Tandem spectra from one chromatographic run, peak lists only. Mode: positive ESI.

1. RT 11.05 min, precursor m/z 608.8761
(200.9519;100)
(336.9292;13)
(134.9984;13)
(226.9529;12)
(270.9833;12)
(385.2558;9)
(386.9294;9)
(273.1393;9)
(304.2263;8)
(274.9579;8)
(423.1640;8)
(211.1018;8)
(353.0601;7)
(587.9407;7)

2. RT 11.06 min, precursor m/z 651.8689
(226.9522;100)
(243.9428;49)
(158.9628;31)
(242.9296;19)
(228.9538;18)
(447.9067;18)
(135.0100;16)
(378.9034;16)
(390.3584;16)
(175.0274;15)
(310.9240;15)
(107.9660;15)
(263.1579;15)
(648.4233;15)

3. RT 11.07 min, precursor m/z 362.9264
(158.9643;100)
(226.9501;50)
(123.0877;31)
(180.1433;25)
(220.1698;25)
(343.2058;23)
(150.1298;23)
(241.0636;20)
(179.1433;20)
(230.0580;20)
(90.9767;19)
(232.0552;19)
(129.9866;19)
(100.9318;18)

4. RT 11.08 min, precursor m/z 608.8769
(200.9520;100)
(226.9535;38)
(268.9342;18)
(270.9797;12)
(336.9180;12)
(221.1128;11)
(175.0329;10)
(352.1076;10)
(606.4268;10)
(447.9241;10)
(441.2522;9)
(132.9668;9)
(158.9612;9)
(405.1108;9)

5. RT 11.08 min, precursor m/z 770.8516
(226.9514;100)
(362.9274;33)
(430.9105;21)
(294.9384;19)
(216.9218;16)
(296.8814;14)
(363.9243;13)
(296.9466;12)
(135.0019;12)
(708.8275;11)
(404.9226;11)
(200.9535;11)
(270.9830;11)
(736.8363;11)

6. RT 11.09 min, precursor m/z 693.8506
(216.9216;100)
(226.9505;84)
(158.9633;46)
(353.9174;24)
(107.9682;23)
(352.8952;22)
(200.9533;21)
(423.8976;20)
(272.8766;20)
(270.9683;20)
(294.9478;19)
(218.9136;17)
(509.1462;17)
(150.1273;17)

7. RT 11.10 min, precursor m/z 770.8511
(226.9518;100)
(362.9294;32)
(294.9439;15)
(430.9136;13)
(265.9659;7)
(498.9407;7)
(428.8942;7)
(363.9344;7)
(433.0090;7)
(158.9617;6)
(227.9592;6)
(336.9253;6)
(338.9639;6)
(498.8976;6)

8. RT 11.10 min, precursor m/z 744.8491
(200.9510;100)
(336.9296;38)
(226.9499;25)
(404.9146;25)
(270.9816;23)
(378.9197;17)
(201.9616;15)
(343.2238;15)
(709.9503;14)
(337.9299;14)
(390.8539;14)
(437.8844;14)
(362.9317;13)
(158.9585;13)

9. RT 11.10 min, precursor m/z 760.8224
(226.9491;100)
(200.9571;50)
(352.8920;43)
(216.9200;29)
(294.9372;27)
(336.9256;25)
(218.0808;22)
(404.9102;21)
(150.1307;19)
(311.9319;18)
(353.9261;18)
(462.8807;16)
(546.7920;16)
(244.9592;16)

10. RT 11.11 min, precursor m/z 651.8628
(226.9516;100)
(158.9621;38)
(336.9261;31)
(243.9427;29)
(107.9660;27)
(310.9415;26)
(378.9033;24)
(242.9419;19)
(310.9169;19)
(310.9801;19)
(174.9514;18)
(447.1909;18)
(448.9223;18)
(515.4517;18)

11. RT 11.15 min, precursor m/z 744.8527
(200.9537;100)
(336.9258;79)
(226.9498;28)
(404.9178;24)
(472.9098;17)
(270.9775;16)
(266.9713;13)
(544.8996;13)
(637.8699;13)
(436.8730;13)
(225.1464;12)
(708.8795;11)
(268.9462;11)
(479.8668;11)

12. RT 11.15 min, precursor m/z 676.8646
(200.9521;100)
(268.9411;26)
(226.9534;24)
(336.9274;20)
(606.3818;14)
(158.9637;13)
(267.0721;13)
(374.9198;13)
(272.0320;12)
(294.9330;12)
(430.9036;12)
(369.1849;11)
(412.8496;11)
(404.1855;11)

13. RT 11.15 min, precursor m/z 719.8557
(226.9514;100)
(243.9420;54)
(158.9673;45)
(200.9541;40)
(379.9144;34)
(362.9266;29)
(310.9198;27)
(294.9355;25)
(446.9036;19)
(717.2006;17)
(301.2138;16)
(437.1850;16)
(312.9309;15)
(378.9226;15)

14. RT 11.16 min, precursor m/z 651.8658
(226.9512;100)
(158.9644;25)
(310.9282;22)
(325.1370;19)
(163.0696;18)
(174.9523;17)
(190.9226;17)
(294.9262;16)
(175.9515;16)
(309.1228;16)
(352.9217;16)
(328.9339;15)
(457.8425;15)
(451.3501;15)

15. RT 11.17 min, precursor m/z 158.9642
(146.0843;100)
(145.0746;40)
(119.0735;28)
(118.0638;19)
(130.0613;18)

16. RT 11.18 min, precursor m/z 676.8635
(200.9507;100)
(336.9253;76)
(226.9524;28)
(337.9335;19)
(111.1152;16)
(135.0056;15)
(265.9615;14)
(611.3364;14)
(430.9113;14)
(583.8558;13)
(268.9409;13)
(366.9131;13)
(674.5898;13)
(270.9824;12)

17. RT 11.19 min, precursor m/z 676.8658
(200.9527;100)
(226.9516;37)
(404.9144;32)
(336.9254;28)
(135.0009;13)
(270.9745;13)
(362.9323;12)
(334.9487;12)
(285.1347;11)
(334.8358;11)
(642.9506;11)
(320.9445;11)
(616.5676;11)
(407.2796;10)

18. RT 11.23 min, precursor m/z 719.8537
(226.9526;100)
(430.9124;75)
(243.9409;31)
(158.9721;27)
(311.9238;24)
(380.9512;21)
(467.8743;20)
(216.9276;19)
(469.2011;18)
(200.9471;18)
(400.8799;17)
(263.2098;17)
(242.9639;16)
(380.0241;15)

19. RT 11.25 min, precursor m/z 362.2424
(362.2409;100)
(158.9638;29)
(226.9520;9)
(230.0589;8)
(240.0626;8)
(179.1413;6)
(232.0549;6)
(249.1603;5)
(150.1272;5)
(193.0818;5)
(320.3035;4)
(344.1167;4)
(203.0293;4)
(184.8965;4)

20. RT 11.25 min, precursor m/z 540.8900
(200.9538;100)
(135.0059;21)
(129.9842;20)
(197.9683;14)
(179.0656;13)
(394.3200;13)
(452.2893;12)
(510.3497;12)
(298.1683;11)
(201.9604;11)
(339.1032;11)
(226.9520;11)
(237.0994;11)
(485.2861;10)

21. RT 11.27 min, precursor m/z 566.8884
(226.9516;100)
(158.9653;80)
(294.9396;26)
(90.9751;17)
(227.9567;10)
(294.1335;10)
(282.2754;10)
(447.3166;9)
(176.9756;8)
(417.3009;8)
(362.9399;8)
(565.3132;8)
(267.2604;8)
(159.9660;7)

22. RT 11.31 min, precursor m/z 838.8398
(226.9519;100)
(362.9263;82)
(430.9140;59)
(294.9411;40)
(498.9057;38)
(158.9629;27)
(566.8776;22)
(139.9236;17)
(135.0005;16)
(243.9414;15)
(589.8381;15)
(200.9529;15)
(567.8856;15)
(692.8569;15)

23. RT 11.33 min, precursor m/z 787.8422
(226.9515;100)
(378.9125;28)
(430.9114;25)
(158.9643;24)
(447.9088;23)
(379.9176;22)
(242.9292;20)
(200.9614;19)
(318.2548;18)
(244.9828;17)
(310.9302;17)
(352.9137;17)
(256.9586;16)
(195.1055;14)

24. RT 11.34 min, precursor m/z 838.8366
(226.9517;100)
(362.9293;86)
(430.9149;77)
(294.9393;42)
(498.9052;25)
(158.9630;23)
(433.9828;20)
(243.9465;19)
(566.8939;18)
(635.9028;18)
(836.0327;15)
(107.9681;15)
(268.9684;14)
(488.8658;14)

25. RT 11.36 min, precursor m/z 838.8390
(226.9513;100)
(362.9272;70)
(430.9137;68)
(498.9099;42)
(158.9642;29)
(294.9405;25)
(227.9531;22)
(678.7394;20)
(379.9033;19)
(556.8851;18)
(497.1906;17)
(540.9023;17)
(364.9753;16)
(173.0765;16)

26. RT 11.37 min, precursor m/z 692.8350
(226.9523;100)
(200.9511;38)
(352.8910;32)
(216.9206;25)
(546.8756;19)
(353.9144;15)
(404.9122;14)
(413.3187;13)
(240.0934;13)
(218.9171;12)
(109.1063;12)
(158.9664;11)
(463.9002;10)
(632.8234;10)

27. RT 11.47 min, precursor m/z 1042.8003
(226.9495;100)
(430.9147;46)
(702.8610;43)
(634.8687;33)
(498.8987;28)
(838.8288;26)
(150.1416;23)
(704.8893;19)
(483.2753;18)
(785.1846;18)
(364.9295;17)
(294.9318;16)
(635.8854;16)
(404.9377;16)

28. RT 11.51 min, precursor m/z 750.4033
(709.3740;100)
(710.3801;46)
(712.3745;34)
(711.3782;29)
(226.9504;14)
(713.3762;11)
(270.9758;11)
(200.9520;9)
(284.9044;8)
(361.1640;8)
(176.9624;7)
(352.9287;7)
(195.1333;7)
(471.2498;7)

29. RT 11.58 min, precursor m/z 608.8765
(200.9528;100)
(336.9271;22)
(197.9755;17)
(268.9387;16)
(226.9485;14)
(270.9843;12)
(158.9632;10)
(547.3871;9)
(386.3145;9)
(378.9197;9)
(407.0829;9)
(243.9433;8)
(402.2189;8)
(150.1269;7)

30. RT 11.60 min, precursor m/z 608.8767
(200.9521;100)
(226.9527;18)
(336.9210;13)
(446.9253;13)
(270.9717;13)
(606.4448;13)
(362.9248;12)
(473.4297;11)
(129.9908;11)
(310.9306;10)
(303.0330;10)
(328.1111;10)
(125.9409;10)
(607.3519;10)

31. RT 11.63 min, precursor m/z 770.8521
(226.9511;100)
(362.9296;27)
(294.9434;16)
(498.8960;13)
(243.9448;11)
(430.9128;8)
(226.9853;7)
(336.9260;7)
(381.0212;7)
(227.9621;7)
(490.8651;7)
(197.1123;7)
(216.9155;7)
(452.8564;7)

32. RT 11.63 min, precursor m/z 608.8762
(200.9511;100)
(336.9218;26)
(197.9738;16)
(270.9828;15)
(339.0700;10)
(135.0538;9)
(174.9536;9)
(216.0605;9)
(268.9401;8)
(606.3766;8)
(202.0124;8)
(338.9601;7)
(129.9864;7)
(149.1241;7)

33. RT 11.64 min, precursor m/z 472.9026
(200.9521;100)
(471.3296;31)
(405.2663;19)
(368.3975;18)
(158.9634;18)
(360.1325;18)
(181.0871;15)
(123.0411;15)
(153.0502;15)
(135.0051;14)
(132.9872;13)
(247.1318;13)
(447.1234;12)
(339.0700;11)

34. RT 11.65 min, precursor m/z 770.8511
(226.9515;100)
(362.9249;52)
(430.9140;33)
(158.9617;26)
(294.9404;24)
(431.9075;13)
(184.0772;8)
(200.9476;8)
(345.1358;8)
(90.9789;7)
(228.9567;7)
(383.1019;7)
(216.9221;7)
(363.9299;7)

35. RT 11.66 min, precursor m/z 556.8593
(226.9493;100)
(200.9485;77)
(158.9630;29)
(218.9189;28)
(162.9423;26)
(434.1603;22)
(554.3560;18)
(211.0870;17)
(128.9514;16)
(197.0786;16)
(554.5529;16)
(282.8240;15)
(281.1297;15)
(454.2375;14)

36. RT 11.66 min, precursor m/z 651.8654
(226.9505;100)
(158.9646;35)
(243.9429;34)
(362.9352;28)
(294.9370;18)
(120.9878;18)
(404.9225;18)
(352.8987;16)
(408.3326;16)
(340.3535;16)
(107.9674;16)
(596.8770;16)
(272.0218;15)
(256.9603;13)

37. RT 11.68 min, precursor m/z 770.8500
(226.9510;100)
(362.9268;61)
(294.9406;24)
(430.9086;22)
(158.9626;17)
(742.0132;11)
(352.8988;9)
(600.5779;9)
(431.0229;9)
(227.9497;9)
(323.1481;8)
(184.0734;8)
(647.5408;8)
(243.9383;8)

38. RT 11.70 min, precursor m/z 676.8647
(200.9518;100)
(226.9497;26)
(270.9808;18)
(336.9273;14)
(216.9331;13)
(393.3047;10)
(251.0106;10)
(379.9380;10)
(362.9363;10)
(268.9334;10)
(319.1147;10)
(135.0029;9)
(308.1786;9)
(264.9621;9)

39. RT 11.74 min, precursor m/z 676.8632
(336.9282;100)
(200.9520;70)
(404.9161;53)
(472.8975;47)
(226.9532;45)
(337.9223;25)
(218.9189;20)
(405.1818;18)
(540.8856;18)
(674.4938;17)
(268.9400;16)
(410.8620;16)
(270.9706;15)
(333.9406;15)

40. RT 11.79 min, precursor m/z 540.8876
(200.9542;100)
(135.0029;34)
(201.9577;32)
(288.2181;25)
(254.2815;21)
(397.1861;20)
(497.3192;20)
(237.0778;20)
(336.9114;17)
(499.3762;17)
(268.9389;17)
(129.9915;15)
(191.0655;15)
(520.5924;14)

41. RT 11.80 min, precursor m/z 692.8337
(226.9511;100)
(294.9362;52)
(420.8871;38)
(362.9193;29)
(336.9144;23)
(216.9231;21)
(353.9052;19)
(421.9152;19)
(354.1302;18)
(218.9220;18)
(352.9065;18)
(365.1426;18)
(422.9413;17)
(236.1777;17)

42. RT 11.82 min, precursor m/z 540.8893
(200.9515;100)
(146.9833;16)
(269.9480;16)
(538.6148;15)
(197.9736;14)
(129.9885;14)
(198.9773;14)
(134.9997;13)
(252.9691;13)
(227.9559;13)
(327.1348;13)
(148.9296;12)
(236.1316;12)
(173.0789;12)

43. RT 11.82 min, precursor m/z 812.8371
(150.1275;100)
(226.9518;20)
(472.9059;17)
(151.1283;14)
(541.8926;12)
(610.9258;10)
(540.8976;9)
(676.8613;9)
(134.1186;8)
(609.8703;7)
(474.9487;7)
(608.8755;7)
(405.9058;7)
(200.9554;6)

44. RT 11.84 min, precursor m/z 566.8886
(226.9494;100)
(158.9628;38)
(294.9421;12)
(227.9533;8)
(497.3137;7)
(226.8872;6)
(90.9739;6)
(120.9898;5)
(163.0717;5)
(271.1097;5)
(565.3220;5)
(434.1557;5)
(216.9199;5)
(429.3383;5)

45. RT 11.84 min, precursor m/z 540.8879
(200.9513;100)
(135.0040;11)
(270.9754;10)
(538.2707;10)
(132.9846;10)
(282.2851;10)
(330.8850;10)
(226.9544;9)
(242.9413;9)
(268.9333;9)
(249.9109;9)
(252.8738;9)
(310.9652;9)
(207.1011;9)

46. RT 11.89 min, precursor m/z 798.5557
(136.1114;100)
(137.1147;22)
(226.9522;21)
(158.9607;15)
(120.0788;9)
(189.0541;9)
(776.8190;8)
(362.9290;8)
(138.1162;8)
(294.9408;8)
(299.0102;7)
(469.9284;7)
(132.9893;7)
(200.9535;7)

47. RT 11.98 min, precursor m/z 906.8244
(430.9169;100)
(362.9299;55)
(226.9524;47)
(566.9000;23)
(498.8975;17)
(634.8798;14)
(158.9666;12)
(431.9261;10)
(404.9018;10)
(860.7542;9)
(639.0413;9)
(270.9792;9)
(903.7490;8)
(249.1633;8)

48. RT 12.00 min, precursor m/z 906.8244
(430.9148;100)
(226.9518;38)
(498.9051;33)
(362.9257;31)
(566.8927;26)
(634.8911;24)
(294.9356;24)
(902.7238;23)
(256.9576;16)
(158.9665;14)
(903.7302;14)
(328.8980;14)
(282.9785;13)
(871.7258;13)

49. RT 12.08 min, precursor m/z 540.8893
(200.9537;100)
(226.9473;17)
(237.1150;16)
(247.1042;15)
(267.1409;14)
(282.2763;14)
(135.0055;13)
(537.5945;13)
(391.3347;12)
(197.9798;11)
(235.1334;11)
(268.9427;10)
(158.9663;10)
(475.2428;10)

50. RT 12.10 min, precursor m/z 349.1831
(349.1841;100)
(291.1926;27)
(347.1583;19)
(188.9124;18)
(240.0567;16)
(112.9565;16)
(291.2266;15)
(100.0758;14)
(218.0457;14)
(223.1950;7)

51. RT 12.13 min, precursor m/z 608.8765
(200.9523;100)
(336.9289;20)
(607.3282;11)
(175.0380;10)
(378.9655;10)
(255.9761;9)
(447.9070;9)
(331.3352;9)
(205.0563;9)
(226.7560;8)
(202.9613;8)
(278.1750;8)
(200.8236;8)
(570.4221;8)

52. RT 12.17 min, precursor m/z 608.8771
(200.9516;100)
(226.9491;39)
(268.9319;24)
(336.9199;21)
(158.9648;20)
(135.0015;19)
(270.9770;18)
(363.9490;14)
(200.9867;13)
(210.0733;12)
(236.1040;12)
(344.9324;12)
(546.2374;12)
(176.9332;11)

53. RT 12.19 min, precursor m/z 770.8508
(226.9511;100)
(362.9244;84)
(158.9625;26)
(294.9370;25)
(430.9200;20)
(227.9497;13)
(299.0247;11)
(363.2896;11)
(150.1297;10)
(200.9505;10)
(396.9209;9)
(310.9241;9)
(422.8982;9)
(132.9851;9)

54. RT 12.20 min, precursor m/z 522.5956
(522.5955;100)
(226.9568;16)
(200.9533;14)
(333.2034;14)
(385.1778;13)
(362.9520;11)
(505.1928;11)
(270.3084;10)
(177.0845;10)
(367.2185;9)
(369.2425;9)
(335.1825;9)
(266.1754;9)
(520.6021;9)

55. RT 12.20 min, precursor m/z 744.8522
(200.9531;100)
(336.9290;88)
(226.9496;83)
(404.9167;57)
(216.9232;29)
(337.9340;25)
(650.8704;21)
(338.9568;20)
(270.9793;18)
(158.9626;17)
(274.1930;17)
(447.8985;16)
(474.9257;16)
(725.6583;16)

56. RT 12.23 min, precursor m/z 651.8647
(226.9510;100)
(243.9390;57)
(244.9862;19)
(200.9517;19)
(107.9633;19)
(150.1322;16)
(649.4493;16)
(253.1028;15)
(378.9094;15)
(294.9390;15)
(380.9093;14)
(226.9001;14)
(311.9239;14)
(326.8947;14)

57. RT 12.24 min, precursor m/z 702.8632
(226.9511;100)
(362.9270;29)
(158.9645;21)
(294.9384;20)
(430.9161;8)
(158.9960;6)
(428.9391;5)
(302.2126;5)
(369.8923;5)
(642.6179;5)
(396.0406;5)
(641.8261;5)
(235.0931;5)
(159.9661;4)

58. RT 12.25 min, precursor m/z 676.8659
(200.9514;100)
(336.9247;38)
(270.9835;19)
(265.9585;18)
(378.9184;15)
(226.9480;14)
(158.9935;13)
(337.0574;13)
(158.9653;12)
(197.9849;11)
(362.9249;11)
(294.9157;11)
(647.8095;10)
(519.8614;10)

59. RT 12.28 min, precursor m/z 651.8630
(226.9500;100)
(243.9421;42)
(242.9266;28)
(200.9539;23)
(378.9211;23)
(175.9578;21)
(158.9639;19)
(481.1645;17)
(90.9789;16)
(336.9350;15)
(447.9188;15)
(174.9297;14)
(270.9725;14)
(381.1297;14)

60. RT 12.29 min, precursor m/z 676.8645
(472.8989;100)
(200.9520;96)
(336.9268;84)
(404.9160;66)
(158.9636;45)
(226.9494;40)
(268.9685;37)
(129.9843;26)
(401.9283;25)
(541.8892;21)
(362.9234;21)
(244.9594;21)
(270.0107;20)
(270.9771;20)

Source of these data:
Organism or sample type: Acropora yongei
Instrument: maXis
Method: C18 UPLC, positive ESI, maXis Q-TOF
Material: coral tissue extract
Extract: 70% methanol
Data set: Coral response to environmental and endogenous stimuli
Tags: coral, bleaching, growth, ontogeny
Repository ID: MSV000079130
